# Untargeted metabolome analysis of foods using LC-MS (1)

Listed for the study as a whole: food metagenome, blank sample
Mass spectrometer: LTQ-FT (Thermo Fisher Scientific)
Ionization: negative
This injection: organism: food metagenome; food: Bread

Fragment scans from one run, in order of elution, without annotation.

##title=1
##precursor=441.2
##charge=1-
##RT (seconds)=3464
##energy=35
m/z        abundance
403.1      100
404.4      91
406.2      81
405.2      54
395.0      47
423.2      46
312.3      34
329.5      27
373.3      27
311.0      16
341.4      15
253.1      15
397.2      14
309.2      13
237.1      13
379.3      12
424.0      12
354.1      10
369.0      10
193.2      9
351.3      9
365.4      9
355.1      9
328.9      9
395.7      8
345.1      8
383.5      6
273.5      6
317.3      6
163.0      6
374.1      5
234.7      5
247.8      5
349.2      5
357.3      4
209.2      4

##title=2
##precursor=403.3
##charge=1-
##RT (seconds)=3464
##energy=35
m/z        abundance
330.3      100
312.3      96
311.3      25
329.2      19
318.2      4
386.1      3

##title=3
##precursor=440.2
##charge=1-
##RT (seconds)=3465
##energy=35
m/z        abundance
404.2      100
402.9      77
421.9      41
312.4      22
311.4      21
329.3      13
356.0      8
412.3      8
327.1      8
423.5      7
408.3      7
333.9      7
345.1      7
398.3      6
357.2      6
394.3      6
247.4      5
195.1      5
351.2      5
291.1      5
225.9      4
348.4      4
337.2      4
263.1      4
379.2      4
425.1      4
397.2      4
368.3      3
297.4      3

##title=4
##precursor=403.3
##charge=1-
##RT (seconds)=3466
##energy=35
m/z        abundance
329.3      100
311.3      88

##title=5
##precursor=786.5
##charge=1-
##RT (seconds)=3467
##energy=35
m/z        abundance
699.4      100
419.3      11
417.3      9
283.2      7
281.4      3

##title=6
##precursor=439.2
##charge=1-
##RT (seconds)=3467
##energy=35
m/z        abundance
404.2      100
403.0      42
379.9      24
311.1      17
312.5      14
330.3      12
396.1      12
329.4      11
422.9      11
279.2      9
345.1      8
377.4      6
396.9      6
359.1      5
426.3      5
328.3      5
383.3      5
394.4      4
422.0      4
366.1      3
243.2      3

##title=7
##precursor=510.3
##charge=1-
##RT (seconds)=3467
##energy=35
m/z        abundance
313.3      100
295.2      4
183.2      3

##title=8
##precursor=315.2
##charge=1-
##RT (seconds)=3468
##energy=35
m/z        abundance
229.1      100
211.2      59
297.2      33
279.3      22
209.2      6
183.2      5
295.3      3
277.2      3

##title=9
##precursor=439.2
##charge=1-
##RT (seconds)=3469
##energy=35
m/z        abundance
403.2      100
329.3      62
311.3      30
421.0      24
354.0      14
401.1      9
359.1      5
375.3      5
317.2      5
357.5      4
395.2      4
404.2      4
393.4      4
400.1      3

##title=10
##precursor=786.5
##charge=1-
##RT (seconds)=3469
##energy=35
m/z        abundance
699.4      100
419.2      11
417.3      10
283.3      6
279.3      3

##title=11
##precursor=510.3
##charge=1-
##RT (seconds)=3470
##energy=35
m/z        abundance
313.3      100
295.3      5

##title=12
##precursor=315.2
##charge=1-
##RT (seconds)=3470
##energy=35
m/z        abundance
229.2      100
211.1      60
297.3      32
279.2      17
209.1      5
183.1      5
277.5      4
295.3      4
